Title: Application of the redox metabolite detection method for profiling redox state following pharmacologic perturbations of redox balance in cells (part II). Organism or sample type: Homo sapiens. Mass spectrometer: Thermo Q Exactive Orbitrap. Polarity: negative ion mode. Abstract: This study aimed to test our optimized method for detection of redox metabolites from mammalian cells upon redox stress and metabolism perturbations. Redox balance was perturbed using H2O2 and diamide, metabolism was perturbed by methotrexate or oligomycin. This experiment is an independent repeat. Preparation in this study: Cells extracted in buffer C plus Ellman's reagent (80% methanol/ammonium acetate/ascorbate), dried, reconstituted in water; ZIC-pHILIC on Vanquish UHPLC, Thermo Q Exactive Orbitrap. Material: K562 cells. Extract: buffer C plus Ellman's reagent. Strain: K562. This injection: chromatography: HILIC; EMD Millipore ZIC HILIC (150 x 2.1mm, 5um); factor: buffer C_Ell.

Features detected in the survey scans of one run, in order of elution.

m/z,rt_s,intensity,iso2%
261.134,137,8.5e4,-
501.666,137,8.0e4,-
698.517,137,7.1e4,-
509.146,137,5.8e4,-
141.983,139,9.6e5,-
202.109,139,8.1e5,-
129.051,139,3.4e5,-
236.002,139,2.5e5,-
192.013,139,2.3e5,-
126.996,139,2.1e5,-
239.056,139,1.7e5,-
279.992,139,1.2e5,-
137.036,139,1.0e5,-
167.048,139,9.4e4,-
206.004,139,8.5e4,-
745.562,139,8.4e4,-
531.086,139,7.2e4,-
503.982,139,7.1e4,-
161.009,139,6.2e4,-
299.901,139,5.9e4,-
695.467,139,5.7e4,-
143.980,141,3.3e5,-
197.013,141,3.2e5,-
156.983,141,1.5e5,-
199.010,141,1.4e5,-
144.111,141,1.0e5,-
128.988,141,7.8e4,-
726.548,141,6.9e4,-
423.966,142,8.7e4,38
168.013,143,1.7e5,-
209.990,143,9.3e4,-
135.057,143,9.0e4,-
185.082,143,9.0e4,-
870.592,143,8.8e4,-
90.971,143,6.9e4,-
248.974,143,6.6e4,-
701.537,143,6.6e4,-
752.551,143,6.1e4,-
170.995,145,1.9e5,-
213.964,145,1.3e5,-
111.009,145,1.2e5,-
128.072,145,7.9e4,-
102.056,145,7.8e4,-
112.986,145,6.9e4,-
832.576,145,6.2e4,-
138.020,147,5.8e5,-
203.002,147,1.7e5,-
149.992,147,9.6e4,-
125.025,147,9.5e4,-
161.046,147,6.3e4,-
172.992,150,8.3e5,-
168.082,150,1.4e5,-
163.062,150,1.2e5,-
259.894,150,5.8e4,-
151.040,152,5.2e5,-
195.066,152,2.7e5,-
149.000,152,2.2e5,-
179.000,152,2.0e5,-
136.017,152,1.5e5,-
116.960,152,1.0e5,-
213.186,152,7.6e4,-
875.628,152,7.0e4,-
105.020,152,6.0e4,-
116.929,154,9.2e5,-
81.046,154,6.8e5,-
171.012,154,1.3e5,-
182.082,154,1.2e5,-
178.981,154,9.3e4,-
92.022,154,7.8e4,-
164.035,154,7.5e4,-
137.025,154,7.3e4,-
200.002,154,7.0e4,-
249.150,154,6.0e4,-
155.108,154,5.9e4,-
179.989,156,3.0e5,-
206.082,156,2.9e5,-
239.140,156,1.5e5,-
165.997,156,1.5e5,-
549.951,156,1.4e5,8
74.991,156,1.2e5,-
490.882,156,9.6e4,-
389.987,156,9.5e4,-
225.077,156,7.0e4,-
398.970,156,5.9e4,-
113.025,156,5.6e4,-
381.982,157,1.4e5,-
150.990,158,1.0e6,-
131.071,158,3.2e5,-
178.984,158,2.3e5,-
121.983,158,1.7e5,-
179.003,158,1.2e5,-
153.979,158,7.1e4,-
172.098,158,6.9e4,-
161.990,160,8.1e5,-
115.040,160,5.2e5,-
128.035,160,4.2e5,-
165.056,160,2.0e5,-
227.140,160,1.6e5,-
185.112,160,1.1e5,-
438.038,160,8.1e4,-
470.949,160,7.9e4,-
159.030,160,6.0e4,-
373.056,160,5.9e4,-
122.995,162,3.2e5,-
179.000,162,2.6e5,-
83.014,162,1.8e5,-
214.049,162,1.2e5,-
151.981,162,8.5e4,-
112.986,162,8.3e4,-
210.023,162,8.2e4,-
873.676,162,7.6e4,-
444.055,162,6.9e4,-
161.009,162,6.8e4,-
249.023,162,6.4e4,-
348.978,162,6.0e4,-
372.064,164,4.0e5,7
81.046,165,8.3e5,-
158.082,165,5.4e5,-
296.083,165,3.9e5,-
513.155,165,3.3e5,-
128.009,165,2.9e5,-
220.065,165,2.4e5,-
74.025,165,2.2e5,-
520.072,165,1.2e5,-
318.065,165,1.2e5,-
380.066,165,1.1e5,-
135.045,165,1.1e5,-
239.060,165,9.5e4,-
324.949,165,8.9e4,-
220.019,165,8.6e4,-
429.023,165,6.7e4,-
330.168,165,6.6e4,-
393.042,165,6.4e4,-
207.139,165,6.1e4,-
126.012,167,1.0e6,-
135.051,167,3.5e5,-
241.120,167,1.2e5,-
253.061,167,1.1e5,-
593.174,167,8.0e4,-
98.025,167,7.1e4,-
834.591,167,7.1e4,-
358.057,167,5.6e4,-
101.061,169,9.0e5,-
150.002,169,2.5e5,-
170.009,169,1.5e5,-
174.102,169,1.5e5,-
72.009,169,1.3e5,-
148.024,169,1.1e5,-
144.030,169,1.0e5,-
194.050,169,7.7e4,-
161.046,169,7.3e4,-
103.999,169,6.5e4,-
298.157,169,6.3e4,-
145.051,169,6.1e4,-
224.986,169,5.8e4,-
138.020,171,8.7e5,-
181.991,171,1.6e5,-
407.002,171,1.4e5,-
209.046,171,1.4e5,-
134.895,171,1.3e5,-
129.044,171,1.0e5,-
242.013,171,9.3e4,-
743.547,171,8.9e4,-
94.006,171,7.0e4,-
310.003,171,6.8e4,-
199.134,171,6.4e4,-
127.077,171,6.1e4,-
204.913,171,6.0e4,-
221.155,171,5.9e4,-
163.985,171,5.7e4,-
122.003,173,5.2e5,-
76.970,173,2.0e5,-
178.999,173,1.8e5,-
133.995,173,1.7e5,-
219.969,173,1.3e5,-
135.945,173,9.8e4,-
162.993,173,8.4e4,-
236.125,173,7.6e4,-
460.331,173,6.9e4,-
873.675,173,6.7e4,-
123.999,173,6.6e4,-
200.174,173,6.1e4,-
492.876,173,5.8e4,-
370.974,173,5.7e4,-
224.978,175,4.3e5,-
100.986,175,4.1e5,-
188.986,175,4.0e5,-
73.030,175,3.6e5,-
188.093,175,2.6e5,-
179.992,175,2.3e5,-
180.996,175,1.6e5,-
400.164,175,1.4e5,-
156.067,175,1.4e5,-
306.965,175,1.3e5,-
200.033,175,1.2e5,-
166.985,175,8.8e4,-
171.066,175,8.5e4,-
235.134,175,8.1e4,-
434.071,177,6.7e4,-
134.061,178,3.8e5,-
